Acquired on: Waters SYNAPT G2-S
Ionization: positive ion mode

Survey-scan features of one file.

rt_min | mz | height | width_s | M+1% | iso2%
0.12 | 526.392 | 3.4e2 | 9 | - | -
0.14 | 233.081 | 5.6e2 | 10 | - | -
0.16 | 192.055 | 4.6e2 | 10 | - | -
0.16 | 175.148 | 3.5e2 | 6 | - | -
0.17 | 262.177 | 3.4e2 | 8 | - | -
0.21 | 121.076 | 1.2e3 | 7 | - | -
0.21 | 237.182 | 6.6e2 | 6 | - | -
0.21 | 82.065 | 6.3e2 | 9 | - | -
0.21 | 208.118 | 5.5e2 | 7 | - | -
0.21 | 119.060 | 4.8e2 | 6 | - | -
0.21 | 186.923 | 4.7e2 | 8 | - | -
0.21 | 243.134 | 4.5e2 | 9 | - | -
0.21 | 368.424 | 3.5e2 | 9 | - | -
0.23 | 307.858 | 3.9e2 | 8 | - | -
0.24 | 205.144 | 6.5e2 | 8 | - | -
0.24 | 180.150 | 4.5e2 | 7 | - | -
0.24 | 205.106 | 3.9e2 | 5 | - | -
0.26 | 115.106 | 4.5e2 | 6 | - | -
0.28 | 196.156 | 1.3e3 | 9 | - | -
0.31 | 137.964 | 3.1e3 | 12 | - | -
0.33 | 307.095 | 5.4e3 | 6 | - | -
0.33 | 106.004 | 4.4e3 | 7 | - | -
0.33 | 158.096 | 3.8e3 | 5 | - | -
0.33 | 399.121 | 2.9e3 | 6 | - | -
0.33 | 254.867 | 2.1e3 | 5 | - | -
0.36 | 615.452 | 2.2e4 | 9 | 74 | -
0.36 | 637.465 | 2.2e4 | 9 | 69 | -
0.36 | 659.478 | 2.1e4 | 9 | 73 | -
0.36 | 593.439 | 2.1e4 | 9 | 69 | -
0.36 | 681.492 | 1.9e4 | 9 | 65 | -
0.36 | 571.426 | 1.9e4 | 9 | 61 | -
0.36 | 549.413 | 1.6e4 | 9 | 60 | -
0.36 | 214.917 | 1.6e4 | 6 | - | -
0.36 | 703.504 | 1.4e4 | 9 | 72 | -
0.36 | 804.486 | 1.3e4 | 8 | 49 | -
0.36 | 579.424 | 1.1e4 | 9 | 60 | -
0.36 | 892.538 | 1.1e4 | 8 | 63 | -
0.36 | 788.474 | 1.1e4 | 7 | 41 | -
0.36 | 645.463 | 1.1e4 | 8 | 72 | -
0.36 | 601.437 | 1.1e4 | 9 | 79 | -
0.36 | 623.450 | 1.0e4 | 9 | 71 | -
0.36 | 725.517 | 9.7e3 | 8 | 78 | -
0.36 | 667.476 | 9.1e3 | 8 | 79 | -
0.36 | 518.887 | 9.1e3 | 9 | 59 | -
0.36 | 565.352 | 9.0e3 | 8 | 52 | -
0.36 | 505.386 | 8.9e3 | 6 | 40 | -
0.36 | 587.364 | 8.7e3 | 7 | 58 | -
0.36 | 230.889 | 8.1e3 | 7 | - | -
0.36 | 496.874 | 8.0e3 | 8 | 64 | -
0.36 | 557.411 | 7.9e3 | 9 | 69 | -
0.36 | 876.528 | 7.8e3 | 8 | 56 | -
0.36 | 609.378 | 7.7e3 | 8 | 61 | -
0.36 | 543.338 | 7.7e3 | 6 | 60 | -
0.36 | 540.900 | 7.5e3 | 10 | 68 | -
0.36 | 584.926 | 7.5e3 | 10 | 58 | -
0.36 | 689.489 | 7.3e3 | 8 | 73 | -
0.36 | 590.424 | 7.1e3 | 8 | - | -
0.36 | 535.398 | 7.0e3 | 10 | 61 | -
0.36 | 747.530 | 6.5e3 | 9 | 80 | -
0.36 | 513.385 | 6.4e3 | 7 | 40 | -
0.36 | 606.939 | 6.2e3 | 10 | 90 | -
0.36 | 521.326 | 6.1e3 | 8 | 58 | -
0.36 | 595.370 | 6.0e3 | 8 | 46 | -
0.36 | 579.358 | 6.0e3 | 7 | 51 | -
0.36 | 631.390 | 5.7e3 | 10 | 70 | -
0.36 | 474.861 | 5.6e3 | 9 | 62 | -
0.36 | 612.370 | 5.6e3 | 8 | - | -
0.36 | 788.606 | 5.5e3 | 9 | 50 | -
0.36 | 229.140 | 5.5e3 | 8 | - | -
0.36 | 535.331 | 5.3e3 | 9 | 80 | -
0.36 | 653.405 | 5.1e3 | 9 | 58 | -
0.36 | 617.383 | 5.0e3 | 8 | 62 | -
0.36 | 628.497 | 4.9e3 | 8 | - | -
0.36 | 700.554 | 4.9e3 | 8 | - | -
0.36 | 513.318 | 4.8e3 | 8 | 56 | -
0.36 | 573.356 | 4.7e3 | 7 | 70 | -
0.36 | 601.370 | 4.5e3 | 10 | 55 | -
0.36 | 711.502 | 4.5e3 | 9 | 89 | -
0.36 | 548.899 | 4.5e3 | 9 | - | -
0.36 | 769.543 | 4.5e3 | 9 | 80 | -
0.36 | 526.885 | 4.3e3 | 9 | - | -
0.36 | 499.312 | 4.2e3 | 7 | - | -
0.36 | 810.554 | 4.1e3 | 8 | - | -
0.36 | 482.859 | 4.1e3 | 8 | - | -
0.36 | 728.440 | 4.0e3 | 7 | - | -
0.36 | 568.344 | 4.0e3 | 5 | - | -
0.36 | 964.579 | 3.9e3 | 9 | 58 | -
0.36 | 483.374 | 3.9e3 | 9 | - | -
0.36 | 992.742 | 3.9e3 | 10 | 74 | -
0.36 | 504.872 | 3.9e3 | 9 | - | -
0.36 | 652.408 | 3.9e3 | 9 | - | -
0.36 | 564.357 | 3.9e3 | 7 | - | -
0.36 | 686.539 | 3.9e3 | 9 | - | -
0.36 | 760.576 | 3.8e3 | 10 | - | -
0.36 | 371.226 | 3.7e3 | 7 | - | -
0.36 | 459.278 | 3.7e3 | 10 | - | -
0.36 | 520.331 | 3.7e3 | 9 | - | -
0.36 | 772.465 | 3.6e3 | 8 | - | -
0.36 | 733.516 | 3.6e3 | 11 | 73 | -
0.36 | 642.513 | 3.6e3 | 8 | - | -
0.36 | 828.602 | 3.6e3 | 8 | - | -
0.36 | 89.060 | 3.5e3 | 9 | - | -
0.36 | 504.806 | 3.5e3 | 9 | 87 | -
0.36 | 661.409 | 3.5e3 | 9 | 82 | -
0.36 | 1040.627 | 3.5e3 | 8 | - | -
0.36 | 98.961 | 3.4e3 | 16 | - | -
0.36 | 529.331 | 3.4e3 | 9 | - | -
0.36 | 1080.794 | 3.4e3 | 9 | - | -
0.36 | 415.252 | 3.3e3 | 10 | - | -
0.36 | 683.423 | 3.3e3 | 9 | - | -
0.36 | 526.820 | 3.3e3 | 7 | - | -
0.36 | 675.415 | 3.2e3 | 8 | 86 | -
0.36 | 696.435 | 3.2e3 | 8 | - | -
0.36 | 658.507 | 3.2e3 | 7 | - | -
0.36 | 697.432 | 3.1e3 | 7 | - | -
0.36 | 645.397 | 3.1e3 | 9 | - | -
0.36 | 452.848 | 3.0e3 | 9 | - | -
0.36 | 460.846 | 3.0e3 | 7 | - | -
0.36 | 1068.641 | 3.0e3 | 9 | - | -
0.36 | 614.481 | 3.0e3 | 8 | - | -
0.36 | 491.371 | 3.0e3 | 9 | - | -
0.36 | 186.899 | 2.9e3 | 5 | - | -
0.36 | 469.292 | 2.9e3 | 10 | - | -
0.36 | 548.834 | 2.8e3 | 9 | 78 | -
0.36 | 740.460 | 2.8e3 | 6 | - | -
0.36 | 139.988 | 2.5e3 | 12 | - | -
0.36 | 755.527 | 2.2e3 | 11 | - | -
0.38 | 219.112 | 6.4e4 | 8 | 14 | -
0.38 | 453.166 | 3.5e4 | 6 | 26 | 11
0.38 | 237.123 | 2.4e4 | 8 | 17 | -
0.38 | 288.289 | 2.4e4 | 8 | 19 | -
0.38 | 358.979 | 2.2e4 | 8 | 18 | 66
0.38 | 315.167 | 2.2e4 | 7 | 20 | -
0.38 | 269.099 | 2.0e4 | 10 | 24 | -
0.38 | 259.105 | 1.9e4 | 7 | 16 | -
0.38 | 244.263 | 1.7e4 | 8 | 20 | -
0.38 | 430.388 | 1.6e4 | 8 | 28 | -
0.38 | 415.210 | 1.4e4 | 8 | 35 | -
0.38 | 402.356 | 1.3e4 | 8 | 29 | -
0.38 | 372.242 | 1.3e4 | 7 | 34 | -
0.38 | 106.029 | 1.3e4 | 8 | - | -
0.38 | 848.512 | 1.3e4 | 8 | 55 | 19
0.38 | 760.460 | 1.2e4 | 7 | 45 | -
0.38 | 316.320 | 1.1e4 | 8 | - | -
0.38 | 360.322 | 1.1e4 | 8 | - | -
0.38 | 527.399 | 1.1e4 | 10 | 55 | -
0.38 | 331.141 | 1.0e4 | 6 | - | -
0.38 | 716.434 | 9.5e3 | 8 | 51 | -
0.38 | 832.501 | 9.2e3 | 8 | 48 | -
0.38 | 415.041 | 9.1e3 | 8 | - | -
0.38 | 936.563 | 9.1e3 | 8 | 61 | 23
0.38 | 124.039 | 9.0e3 | 8 | - | -
0.38 | 744.449 | 9.0e3 | 8 | 39 | -
0.38 | 105.070 | 8.6e3 | 8 | - | -
0.38 | 272.294 | 8.6e3 | 8 | - | -
0.38 | 381.296 | 8.2e3 | 7 | - | -
0.38 | 84.960 | 8.0e3 | 9 | - | -
0.38 | 816.638 | 8.0e3 | 9 | 44 | -
0.38 | 625.924 | 7.7e3 | 9 | 63 | -
0.38 | 700.422 | 7.5e3 | 8 | - | -
0.38 | 772.611 | 7.5e3 | 8 | 44 | -
0.38 | 562.913 | 7.5e3 | 9 | 81 | -
0.38 | 324.242 | 7.3e3 | 8 | - | -
0.38 | 323.225 | 7.1e3 | 7 | - | -
0.38 | 722.502 | 7.0e3 | 8 | 47 | -
0.38 | 119.086 | 7.0e3 | 8 | - | -
0.38 | 678.476 | 6.9e3 | 8 | 54 | -
0.38 | 634.450 | 6.8e3 | 8 | 40 | -
0.38 | 980.590 | 6.8e3 | 8 | 66 | -
0.38 | 295.193 | 6.8e3 | 7 | - | -
0.38 | 672.409 | 6.6e3 | 8 | 51 | -
0.38 | 860.663 | 6.6e3 | 9 | 55 | -
0.38 | 904.689 | 6.5e3 | 8 | 50 | -
0.38 | 728.585 | 6.4e3 | 8 | 41 | -
0.38 | 908.548 | 6.2e3 | 8 | 59 | -
0.38 | 422.293 | 6.2e3 | 8 | - | -
0.38 | 864.522 | 6.1e3 | 8 | 54 | -
0.38 | 133.086 | 6.0e3 | 8 | - | -
0.38 | 650.965 | 5.9e3 | 10 | 82 | -
0.38 | 581.899 | 5.8e3 | 8 | 65 | -
0.38 | 628.952 | 5.7e3 | 10 | 85 | -
0.38 | 417.039 | 5.6e3 | 8 | - | -
0.38 | 920.553 | 5.6e3 | 9 | 54 | -
0.38 | 546.398 | 5.5e3 | 8 | - | -
0.38 | 303.304 | 5.4e3 | 9 | - | -
0.38 | 557.345 | 5.3e3 | 9 | 53 | -
0.38 | 766.528 | 5.3e3 | 7 | 48 | -
0.38 | 820.496 | 5.3e3 | 8 | 57 | -
0.38 | 744.580 | 5.2e3 | 8 | 38 | -
0.38 | 952.574 | 5.1e3 | 8 | 76 | -
0.38 | 832.631 | 5.1e3 | 9 | 55 | -
0.38 | 551.346 | 5.1e3 | 9 | - | -
0.38 | 177.112 | 5.0e3 | 14 | - | -
0.38 | 1024.616 | 5.0e3 | 8 | 59 | -
0.38 | 639.396 | 5.0e3 | 9 | 50 | -
0.38 | 691.963 | 4.9e3 | 8 | 59 | -
0.38 | 948.715 | 4.9e3 | 9 | 54 | -
0.38 | 684.560 | 4.7e3 | 8 | - | -
0.38 | 584.472 | 4.7e3 | 7 | - | -
0.38 | 570.911 | 4.7e3 | 8 | - | -
0.38 | 97.969 | 4.6e3 | 10 | - | -
0.38 | 305.156 | 4.6e3 | 8 | - | -
0.38 | 353.265 | 4.6e3 | 5 | - | -
0.38 | 428.372 | 4.6e3 | 7 | - | -
0.38 | 358.227 | 4.5e3 | 6 | - | -
0.38 | 547.331 | 4.4e3 | 9 | - | -
0.38 | 443.266 | 4.4e3 | 6 | - | -
0.38 | 503.305 | 4.3e3 | 10 | - | -
0.38 | 672.523 | 4.3e3 | 8 | - | -
0.38 | 368.424 | 4.3e3 | 7 | - | -
0.38 | 483.363 | 4.3e3 | 6 | - | -
0.38 | 839.285 | 4.2e3 | 9 | - | -
0.38 | 491.306 | 4.2e3 | 8 | - | -
0.38 | 776.470 | 4.2e3 | 8 | - | -
0.38 | 996.600 | 4.2e3 | 8 | 66 | -
0.38 | 628.383 | 4.1e3 | 8 | - | -
0.38 | 672.979 | 4.1e3 | 10 | 77 | -
0.38 | 1036.768 | 4.1e3 | 8 | 62 | -
0.38 | 716.549 | 4.0e3 | 8 | - | -
0.38 | 623.383 | 4.0e3 | 8 | - | -
0.38 | 614.938 | 3.9e3 | 9 | - | -
0.38 | 482.794 | 3.8e3 | 8 | 77 | -
0.38 | 505.182 | 3.7e3 | 7 | - | -
0.38 | 684.416 | 3.7e3 | 8 | - | -
0.38 | 656.528 | 3.7e3 | 8 | - | -
0.38 | 592.924 | 3.7e3 | 9 | - | -
0.38 | 540.444 | 3.7e3 | 8 | - | -
0.38 | 640.533 | 3.6e3 | 8 | - | -
0.38 | 570.456 | 3.6e3 | 8 | - | -
0.38 | 876.658 | 3.6e3 | 8 | - | -
0.38 | 221.137 | 3.5e3 | 10 | - | -
0.38 | 920.684 | 3.5e3 | 7 | - | -
0.38 | 192.939 | 3.5e3 | 7 | - | -
0.38 | 395.205 | 3.5e3 | 10 | - | -
0.38 | 415.234 | 3.4e3 | 4 | - | -
0.38 | 636.951 | 3.2e3 | 8 | - | -
0.38 | 438.265 | 3.2e3 | 6 | - | -
0.38 | 730.564 | 3.1e3 | 8 | - | -
0.38 | 502.373 | 3.1e3 | 8 | - | -
0.38 | 217.104 | 3.1e3 | 8 | - | -
0.38 | 694.992 | 3.1e3 | 10 | 95 | -
0.38 | 598.487 | 3.0e3 | 8 | - | -
0.38 | 872.627 | 3.0e3 | 9 | - | -
0.38 | 369.383 | 3.0e3 | 7 | - | -
0.38 | 612.501 | 2.9e3 | 7 | - | -
0.38 | 489.207 | 2.9e3 | 11 | - | -
0.38 | 336.325 | 2.8e3 | 9 | - | -
0.38 | 441.318 | 2.8e3 | 9 | - | -
0.38 | 1008.606 | 2.8e3 | 9 | - | -
0.38 | 658.963 | 2.8e3 | 8 | - | -
0.38 | 283.262 | 2.8e3 | 9 | - | -
0.38 | 823.311 | 2.8e3 | 9 | - | -
0.38 | 460.781 | 2.7e3 | 5 | - | -
0.38 | 327.200 | 2.7e3 | 8 | - | -
0.38 | 791.557 | 2.7e3 | 8 | - | -
0.38 | 440.211 | 2.7e3 | 7 | - | -
0.38 | 816.490 | 2.7e3 | 9 | - | -
0.38 | 526.429 | 2.7e3 | 5 | - | -
0.38 | 311.166 | 2.6e3 | 7 | - | -
0.38 | 732.442 | 2.6e3 | 8 | - | -
0.38 | 784.577 | 2.6e3 | 7 | - | -
0.38 | 501.790 | 2.6e3 | 7 | - | -
0.38 | 556.839 | 2.5e3 | 7 | - | -
0.38 | 702.534 | 2.5e3 | 9 | - | -
0.38 | 1084.653 | 2.5e3 | 8 | - | -
0.38 | 774.591 | 2.5e3 | 9 | - | -
0.38 | 243.151 | 2.4e3 | 10 | - | -
0.38 | 285.093 | 2.4e3 | 11 | - | -
0.38 | 1168.845 | 2.4e3 | 6 | - | -
0.38 | 740.548 | 2.3e3 | 10 | - | -
0.38 | 854.579 | 2.2e3 | 11 | - | -
0.38 | 1124.819 | 2.2e3 | 7 | - | -
0.38 | 1008.738 | 2.2e3 | 5 | - | -
0.38 | 311.293 | 2.2e3 | 10 | - | -
0.38 | 570.847 | 2.1e3 | 10 | - | -
0.38 | 680.977 | 2.1e3 | 6 | - | -
0.40 | 338.341 | 2.2e5 | 8 | 23 | 3
0.40 | 341.304 | 2.7e4 | 9 | 27 | -
0.40 | 321.314 | 1.9e4 | 8 | 27 | -
0.40 | 437.192 | 1.7e4 | 7 | 33 | 21
0.40 | 701.408 | 1.6e4 | 12 | 48 | 20
0.40 | 313.273 | 1.5e4 | 9 | 21 | -
0.40 | 188.648 | 1.4e4 | 7 | 24 | -
0.40 | 310.309 | 9.8e3 | 9 | - | -
0.40 | 617.930 | 7.4e3 | 8 | 73 | -
0.40 | 639.943 | 7.2e3 | 8 | 74 | -
0.40 | 661.956 | 7.1e3 | 8 | 92 | -
0.40 | 595.917 | 6.9e3 | 8 | 73 | -
0.40 | 647.937 | 6.7e3 | 7 | 63 | -
0.40 | 573.904 | 6.2e3 | 7 | 69 | -
0.40 | 656.396 | 6.0e3 | 8 | 37 | -
0.40 | 603.911 | 5.9e3 | 9 | 68 | -
0.40 | 271.262 | 5.6e3 | 6 | - | -
0.40 | 261.130 | 5.4e3 | 7 | - | -
0.40 | 551.891 | 5.4e3 | 9 | 69 | -
0.40 | 669.950 | 5.4e3 | 7 | - | -
0.40 | 516.242 | 5.3e3 | 8 | - | -
0.40 | 101.950 | 4.4e3 | 5 | - | -
0.40 | 705.981 | 4.4e3 | 10 | 97 | -
0.40 | 529.878 | 4.1e3 | 6 | 77 | -
0.40 | 537.874 | 4.0e3 | 9 | - | -
0.40 | 545.814 | 3.8e3 | 4 | - | -
0.40 | 591.356 | 3.6e3 | 9 | - | -
0.40 | 635.383 | 3.5e3 | 11 | - | -
0.40 | 507.865 | 3.3e3 | 5 | - | -
0.40 | 679.409 | 3.1e3 | 9 | - | -
0.40 | 567.829 | 3.1e3 | 5 | - | -
0.40 | 250.177 | 3.1e3 | 10 | - | -
0.40 | 589.842 | 3.1e3 | 5 | - | -
0.40 | 523.802 | 3.0e3 | 4 | - | -
0.40 | 240.232 | 3.0e3 | 10 | - | -
0.40 | 284.294 | 2.9e3 | 8 | - | -
0.40 | 349.182 | 2.8e3 | 5 | - | -
0.40 | 366.372 | 2.7e3 | 9 | - | -
0.40 | 964.711 | 2.7e3 | 9 | - | -
0.40 | 265.163 | 2.7e3 | 8 | - | -
0.40 | 668.616 | 2.4e3 | 12 | - | -
0.40 | 640.585 | 2.4e3 | 9 | - | -
0.40 | 231.907 | 2.4e3 | 6 | - | -
0.40 | 787.459 | 2.4e3 | 9 | - | -
0.40 | 727.453 | 2.3e3 | 11 | - | -
0.40 | 268.263 | 2.2e3 | 9 | - | -
0.40 | 853.467 | 2.1e3 | 5 | - | -
0.41 | 392.155 | 2.0e4 | 11 | 27 | -
0.41 | 406.171 | 1.7e4 | 13 | 28 | -
0.41 | 408.128 | 7.3e3 | 10 | 28 | -
0.41 | 365.145 | 6.5e3 | 13 | - | -
0.41 | 422.144 | 6.4e3 | 14 | 28 | -
0.41 | 378.140 | 6.4e3 | 10 | - | -
0.41 | 683.969 | 5.9e3 | 9 | 72 | -
0.41 | 309.278 | 5.8e3 | 13 | - | -
0.41 | 351.129 | 5.6e3 | 11 | - | -
0.41 | 299.294 | 5.2e3 | 6 | - | -
0.41 | 608.387 | 4.9e3 | 14 | - | -
0.41 | 449.155 | 4.1e3 | 12 | - | -
0.41 | 463.170 | 4.0e3 | 14 | - | -
0.41 | 312.325 | 3.6e3 | 10 | - | -
0.41 | 727.995 | 2.8e3 | 5 | - | -
0.41 | 713.974 | 2.7e3 | 5 | - | -
0.41 | 371.716 | 2.4e3 | 8 | - | -
0.41 | 717.007 | 2.2e3 | 9 | 115 | -
0.43 | 663.451 | 3.1e4 | 12 | 48 | 13
0.43 | 685.433 | 1.1e4 | 12 | 53 | -
0.43 | 420.186 | 7.2e3 | 16 | 32 | -
0.43 | 607.389 | 6.8e3 | 12 | - | -
0.43 | 379.160 | 2.8e3 | 15 | - | -
0.43 | 394.112 | 2.8e3 | 9 | - | -
0.43 | 433.181 | 2.6e3 | 9 | - | -
0.43 | 439.149 | 2.2e3 | 10 | - | -
0.43 | 369.350 | 2.2e3 | 13 | - | -
0.45 | 397.381 | 5.2e3 | 10 | 43 | -
0.45 | 551.326 | 3.5e3 | 7 | - | -
0.45 | 436.159 | 2.9e3 | 13 | - | -
0.47 | 537.393 | 7.0e3 | 18 | 40 | -
0.47 | 357.146 | 3.9e3 | 11 | - | -
0.47 | 371.162 | 3.7e3 | 16 | - | -
0.47 | 515.411 | 2.5e3 | 17 | - | -
0.47 | 424.180 | 2.1e3 | 9 | - | -
0.47 | 385.177 | 1.9e3 | 12 | - | -
0.47 | 451.154 | 1.4e3 | 7 | - | -
0.52 | 425.132 | 8.7e2 | 12 | - | -
0.52 | 450.156 | 8.5e2 | 6 | - | -
0.54 | 220.113 | 9.6e2 | 17 | - | -
0.54 | 237.221 | 8.4e2 | 11 | - | -
0.54 | 383.155 | 6.8e2 | 6 | - | -
0.54 | 962.410 | 5.8e2 | 10 | - | -
0.55 | 437.162 | 1.1e3 | 10 | - | -
0.55 | 372.165 | 1.0e3 | 8 | - | -
0.55 | 352.133 | 4.7e2 | 6 | - | -
0.55 | 329.213 | 4.5e2 | 10 | - | -
0.57 | 435.162 | 8.1e2 | 6 | - | -
0.57 | 696.646 | 5.1e2 | 18 | - | -
0.59 | 555.367 | 7.9e2 | 21 | - | -
0.59 | 97.991 | 5.4e2 | 15 | - | -
0.59 | 549.485 | 5.3e2 | 18 | - | -
0.59 | 577.517 | 5.0e2 | 12 | - | -
0.59 | 432.277 | 4.5e2 | 12 | - | -
0.60 | 142.097 | 5.8e2 | 9 | - | -
0.60 | 270.278 | 5.0e2 | 5 | - | -
0.60 | 96.971 | 4.8e2 | 7 | - | -
0.60 | 522.595 | 4.0e2 | 8 | - | -
0.62 | 453.204 | 6.6e2 | 4 | - | -
0.62 | 397.169 | 4.5e2 | 6 | - | -
0.62 | 194.953 | 4.2e2 | 8 | - | -
0.64 | 204.889 | 5.6e2 | 10 | - | -
0.64 | 226.873 | 5.1e2 | 10 | - | -
0.64 | 150.027 | 5.0e2 | 14 | - | -
0.64 | 341.194 | 3.9e2 | 8 | - | -
0.67 | 141.983 | 5.2e2 | 13 | - | -
0.67 | 241.066 | 4.6e2 | 12 | - | -
0.69 | 476.166 | 4.8e2 | 19 | - | -
0.69 | 683.598 | 4.2e2 | 15 | - | -
0.69 | 453.211 | 4.1e2 | 6 | - | -
0.69 | 247.240 | 3.9e2 | 6 | - | -
0.69 | 295.191 | 3.7e2 | 7 | - | -
0.69 | 83.086 | 3.5e2 | 9 | - | -
0.71 | 705.504 | 6.7e2 | 14 | - | -
0.71 | 250.118 | 6.5e2 | 16 | - | -
0.71 | 221.153 | 6.1e2 | 18 | - | -
0.71 | 193.931 | 5.2e2 | 22 | - | -
